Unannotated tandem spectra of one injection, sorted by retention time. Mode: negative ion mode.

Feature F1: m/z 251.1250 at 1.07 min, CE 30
Ion m/z	126.0570	61.9889
Height	5.2	100.0

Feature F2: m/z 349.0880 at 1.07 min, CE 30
Ion m/z	293.1855	253.2191	155.0745	137.0489	135.0830	121.0645	99.0466	85.0286	84.0172	61.9895
Height	7.3	5.4	7.5	8.0	5.0	3.8	4.3	5.9	3.1	100.0

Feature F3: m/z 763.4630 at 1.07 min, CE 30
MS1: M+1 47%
Ion m/z	763.4689
Height	100.0

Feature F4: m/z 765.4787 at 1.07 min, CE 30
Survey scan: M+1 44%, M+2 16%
Ion m/z	765.4812	763.4659
Height	100.0	0.5

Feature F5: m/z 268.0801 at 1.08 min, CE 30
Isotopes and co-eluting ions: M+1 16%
Ion m/z	222.0398	113.0254	112.0401	97.0268	95.0087	83.0144	78.9615	78.9198	65.9981	61.9888
Height	4.3	6.1	41.7	3.2	3.2	3.9	3.2	86.8	100.0	38.3

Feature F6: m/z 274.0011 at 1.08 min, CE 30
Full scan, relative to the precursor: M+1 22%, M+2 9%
Ion m/z	150.0541	134.0436	123.0458	122.0593	121.0283
Height	100.0	4.5	11.8	5.3	3.2

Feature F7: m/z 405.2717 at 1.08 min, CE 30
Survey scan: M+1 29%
Ion m/z	405.2764	303.2358	280.0919	255.2227	192.1006	190.0472	183.0655	112.0412	111.0428	78.9584
Height	100.0	3.8	7.3	7.0	6.1	9.0	6.6	15.0	9.2	4.9

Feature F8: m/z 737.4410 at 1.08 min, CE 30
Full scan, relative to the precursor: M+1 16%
Ion m/z	737.4470	451.2864
Height	100.0	0.5

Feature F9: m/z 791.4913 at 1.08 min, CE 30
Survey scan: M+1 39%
Ion m/z	791.4982	741.5342	741.5048	737.4473	730.5634	717.5508	717.5191	716.5232
Height	100.0	0.6	0.9	1.4	0.5	0.9	3.4	2.6

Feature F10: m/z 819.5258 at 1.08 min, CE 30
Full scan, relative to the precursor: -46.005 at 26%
Ion m/z	819.5270	791.5847	791.5067	791.4792	785.5554	769.5522	745.5656	745.5289	744.5477	698.4600
Height	100.0	1.0	2.2	2.2	1.2	2.3	6.4	2.3	2.1	1.2

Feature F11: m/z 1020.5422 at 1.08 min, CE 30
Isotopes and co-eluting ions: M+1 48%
Ion m/z	1020.5569	960.5844	960.5500	819.5251	684.3573	397.1232	61.9890
Height	100.0	23.3	16.4	54.3	2.3	7.0	46.2

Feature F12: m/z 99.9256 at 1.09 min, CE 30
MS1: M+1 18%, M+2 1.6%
Ion m/z	99.9269	42.0000
Height	100.0	51.9

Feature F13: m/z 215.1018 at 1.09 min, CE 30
Ion m/z	135.0454	107.0506	59.0132
Height	100.0	82.2	20.3

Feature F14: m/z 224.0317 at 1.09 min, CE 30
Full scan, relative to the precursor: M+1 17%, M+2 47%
Ion m/z	161.0504	161.0394	143.0306	125.0188	113.0226	97.0303	71.0167	69.0364	61.9897	57.0366
Height	48.3	88.6	91.1	42.6	94.4	100.0	85.5	42.2	54.9	91.1

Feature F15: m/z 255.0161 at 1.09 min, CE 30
Ion m/z	112.0391	98.0276	80.9652	79.9591	75.0080	65.9974	61.9879	42.0023
Height	22.9	35.7	42.2	100.0	37.5	23.4	28.4	23.4

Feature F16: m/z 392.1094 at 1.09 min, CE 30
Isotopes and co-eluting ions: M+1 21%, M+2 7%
Ion m/z	223.0715	182.0449	177.0293	149.0347	142.0497	112.0388	110.0266	106.0288	65.9996
Height	18.3	10.2	23.3	33.9	100.0	12.6	4.2	3.3	3.3

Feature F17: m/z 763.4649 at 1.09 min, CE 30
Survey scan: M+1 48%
Ion m/z	763.4671
Height	100.0

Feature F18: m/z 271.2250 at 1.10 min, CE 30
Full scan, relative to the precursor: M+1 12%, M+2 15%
Ion m/z	271.2259	253.2297	253.2208	225.2249	139.1142	127.1134	116.9276	100.9320	96.9622	80.9187
Height	100.0	3.8	4.8	5.4	2.9	10.8	2.0	5.8	2.4	2.7

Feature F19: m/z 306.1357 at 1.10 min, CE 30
Ion m/z	306.1384	225.8554	143.0302	136.9911	116.9308	89.0224	80.9670	66.0005	59.0158	45.0361
Height	100.0	16.5	7.9	11.6	14.3	29.0	11.9	8.9	10.1	15.5

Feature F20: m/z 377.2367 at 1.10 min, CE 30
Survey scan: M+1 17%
Ion m/z	314.0151	188.0028	183.1056	161.0602	134.9875	127.0581	126.0564	123.0481	78.9665	78.9581
Height	7.2	9.3	11.0	5.7	7.9	50.9	100.0	5.0	6.4	5.6

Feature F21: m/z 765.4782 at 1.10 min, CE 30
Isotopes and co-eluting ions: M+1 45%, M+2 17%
Ion m/z	765.4810
Height	100.0

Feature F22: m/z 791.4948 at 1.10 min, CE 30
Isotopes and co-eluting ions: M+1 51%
Ion m/z	791.5034	765.4832	750.5204	739.4730	717.5269	716.5239
Height	100.0	20.8	1.5	1.0	2.8	1.9

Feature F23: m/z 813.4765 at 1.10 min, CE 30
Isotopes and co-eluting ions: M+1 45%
Ion m/z	813.4821	791.4852	753.5655	750.5379	739.5157	739.4896
Height	100.0	2.2	0.9	1.2	0.7	1.1

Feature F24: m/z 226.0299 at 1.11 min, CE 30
Ion m/z	108.0135	83.0188	71.0115	65.0260	59.0164	59.0099	45.9936
Height	30.6	26.9	49.7	47.6	68.0	22.7	100.0

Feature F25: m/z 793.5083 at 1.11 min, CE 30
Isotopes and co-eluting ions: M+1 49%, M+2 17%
Ion m/z	793.5150
Height	100.0

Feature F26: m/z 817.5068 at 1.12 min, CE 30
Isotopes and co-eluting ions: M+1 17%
Ion m/z	817.5080	793.5176	785.5569	776.5567	765.1761	743.6002	743.5775	743.5435	743.5139	61.9885
Height	100.0	12.3	3.2	0.7	0.7	0.6	0.8	3.7	1.8	0.7

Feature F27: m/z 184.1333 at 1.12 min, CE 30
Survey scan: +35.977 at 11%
Ion m/z	80.9616
Height	100.0

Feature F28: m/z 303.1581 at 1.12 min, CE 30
Ion m/z	231.0668	230.0430	219.0711	203.0288	191.0663	188.0706	187.0760	172.0408	163.0802	112.0361
Height	66.1	66.0	64.4	62.0	60.2	59.7	59.5	79.9	100.0	64.5

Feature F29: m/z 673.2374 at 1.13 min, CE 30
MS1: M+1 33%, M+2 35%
Ion m/z	673.2281	593.2363	415.1458	397.1348	275.2025
Height	4.5	100.0	5.8	9.1	10.7

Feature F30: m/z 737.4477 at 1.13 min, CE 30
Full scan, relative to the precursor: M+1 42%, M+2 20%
Ion m/z	737.4492	557.4695
Height	100.0	2.7

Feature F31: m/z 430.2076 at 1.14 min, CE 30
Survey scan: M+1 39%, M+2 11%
Ion m/z	197.0627	61.9903
Height	7.0	100.0

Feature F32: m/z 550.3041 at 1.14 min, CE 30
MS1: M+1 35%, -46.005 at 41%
Ion m/z	550.3005	403.2442	310.2068	126.0573
Height	100.0	27.0	23.7	10.1

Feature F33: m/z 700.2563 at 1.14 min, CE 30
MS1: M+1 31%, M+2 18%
Ion m/z	593.2408	398.1444	397.1241
Height	100.0	5.8	4.2

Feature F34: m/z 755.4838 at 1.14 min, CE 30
Ion m/z	755.4882	705.5799	593.2328	519.2641	253.2186	61.9850
Height	100.0	4.2	28.9	18.0	5.0	1.2

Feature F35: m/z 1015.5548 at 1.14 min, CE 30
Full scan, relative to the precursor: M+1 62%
Ion m/z	1015.5477	955.5519	865.5013	782.6072	699.3946	699.3503	681.3354	653.3134	397.1419	273.1835
Height	8.0	46.8	14.8	28.2	20.0	100.0	29.6	6.4	38.9	14.6

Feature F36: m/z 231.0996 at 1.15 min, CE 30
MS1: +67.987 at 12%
Ion m/z	84.0450	59.0143
Height	6.2	100.0

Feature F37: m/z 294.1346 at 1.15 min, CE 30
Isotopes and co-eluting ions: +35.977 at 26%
Ion m/z	276.1707	166.0112	149.9877	126.0053	124.0070	108.9745	81.9542	61.9885
Height	6.6	11.9	3.2	7.4	100.0	13.7	3.6	4.1

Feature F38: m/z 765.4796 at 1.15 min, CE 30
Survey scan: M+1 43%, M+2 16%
Ion m/z	765.4804
Height	100.0

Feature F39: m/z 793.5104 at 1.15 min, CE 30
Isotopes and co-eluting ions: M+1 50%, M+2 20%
Ion m/z	793.5159	765.4821
Height	100.0	5.3

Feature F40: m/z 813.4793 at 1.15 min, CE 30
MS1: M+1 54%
Ion m/z	813.4838	793.5179	753.5674	739.5074
Height	100.0	3.5	0.7	1.5

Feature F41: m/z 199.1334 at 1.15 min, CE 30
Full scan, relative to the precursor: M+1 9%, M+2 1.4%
Ion m/z	139.8981	138.9706	116.9307	96.9584	79.9578	42.0000
Height	50.2	100.0	68.8	94.0	94.9	68.7

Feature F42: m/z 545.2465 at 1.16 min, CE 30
Ion m/z	347.2561	249.1799
Height	18.9	100.0

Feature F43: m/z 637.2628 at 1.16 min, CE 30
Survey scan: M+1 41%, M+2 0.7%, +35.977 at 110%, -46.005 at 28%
Ion m/z	593.2768	593.2393	555.2908
Height	3.1	100.0	4.1

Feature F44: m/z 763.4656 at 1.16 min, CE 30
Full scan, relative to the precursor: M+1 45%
Ion m/z	763.4690
Height	100.0

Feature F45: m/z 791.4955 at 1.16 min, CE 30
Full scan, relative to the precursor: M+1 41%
Ion m/z	791.4981	788.9727	763.4688	717.5127
Height	100.0	0.6	13.4	1.9

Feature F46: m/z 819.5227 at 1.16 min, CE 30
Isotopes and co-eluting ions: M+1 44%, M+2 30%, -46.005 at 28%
Ion m/z	819.5275	791.4931	787.5700	785.5406	745.5587	745.5125	307.1942	281.2492
Height	100.0	2.7	1.2	1.1	4.3	0.7	1.1	1.2

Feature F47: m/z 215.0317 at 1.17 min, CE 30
Ion m/z	135.0447	107.0504	59.0126
Height	100.0	31.0	5.7

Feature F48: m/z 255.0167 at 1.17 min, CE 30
Ion m/z	80.9630	79.9583	65.9960	61.9907	59.0140
Height	100.0	63.9	25.8	28.1	9.1

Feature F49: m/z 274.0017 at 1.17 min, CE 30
Ion m/z	150.0546	134.0427	132.0365	131.0370	123.0448	122.0593	121.0304	108.0218
Height	100.0	3.6	10.6	4.7	23.8	8.5	8.4	3.2

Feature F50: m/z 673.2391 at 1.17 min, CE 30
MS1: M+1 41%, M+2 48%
Ion m/z	593.2408	397.1350
Height	100.0	5.7

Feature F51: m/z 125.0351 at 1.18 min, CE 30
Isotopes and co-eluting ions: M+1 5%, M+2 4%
Ion m/z	42.0001
Height	100.0

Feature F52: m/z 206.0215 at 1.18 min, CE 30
Ion m/z	124.0141	97.0351	79.9597	42.0036
Height	100.0	19.0	54.5	8.3

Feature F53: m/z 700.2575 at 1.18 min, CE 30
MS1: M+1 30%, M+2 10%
Ion m/z	700.2636	637.2700	593.2410	398.1340	397.1309	302.2062	61.9899
Height	7.3	6.6	100.0	4.1	4.1	3.0	3.8

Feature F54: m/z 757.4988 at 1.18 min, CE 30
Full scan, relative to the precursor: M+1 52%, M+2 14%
Ion m/z	757.5040	521.2850	293.2496	253.2190
Height	100.0	26.8	2.1	1.6

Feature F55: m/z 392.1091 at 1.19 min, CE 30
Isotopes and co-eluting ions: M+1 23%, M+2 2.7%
Ion m/z	223.0733	182.0437	177.0328	170.0467	150.0173	149.0351	142.0512	112.0389	110.0257	106.0304
Height	42.8	17.3	22.6	3.6	3.6	100.0	75.7	16.5	4.2	3.1

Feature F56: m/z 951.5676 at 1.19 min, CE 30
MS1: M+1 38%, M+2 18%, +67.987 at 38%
Ion m/z	951.5665	919.5521	863.5092	863.4871	771.5152	535.3053
Height	100.0	10.4	0.9	1.3	7.8	0.7

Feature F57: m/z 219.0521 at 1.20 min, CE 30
Ion m/z	87.0105	73.0321	73.0281	71.0103	59.0167
Height	100.0	21.2	14.1	27.8	57.0

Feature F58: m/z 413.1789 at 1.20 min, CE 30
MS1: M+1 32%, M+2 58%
Ion m/z	345.2336	325.1980	293.1768	177.0947	155.0698	137.0630	127.0415	97.0271	81.0405	59.0176
Height	100.0	34.3	43.4	33.7	39.4	37.1	35.7	93.6	39.9	34.1

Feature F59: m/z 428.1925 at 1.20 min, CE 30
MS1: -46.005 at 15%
Ion m/z	239.0429	61.9886
Height	31.0	100.0

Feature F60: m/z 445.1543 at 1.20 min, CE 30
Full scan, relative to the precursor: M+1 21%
Ion m/z	283.2680	265.1443	195.0280	161.1011	148.0031	112.0472	84.0081
Height	100.0	36.3	31.1	18.8	54.2	31.4	27.2

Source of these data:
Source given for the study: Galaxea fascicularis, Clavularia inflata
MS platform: ABI Sciex 6600 TripleTOF
Preparation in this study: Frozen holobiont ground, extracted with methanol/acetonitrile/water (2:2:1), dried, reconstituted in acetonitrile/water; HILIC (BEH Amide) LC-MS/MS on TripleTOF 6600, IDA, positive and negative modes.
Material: whole coral holobiont
Treatment: heat stress (33 °C)
Time: 72 h
Method: HILIC, negative mode
Sample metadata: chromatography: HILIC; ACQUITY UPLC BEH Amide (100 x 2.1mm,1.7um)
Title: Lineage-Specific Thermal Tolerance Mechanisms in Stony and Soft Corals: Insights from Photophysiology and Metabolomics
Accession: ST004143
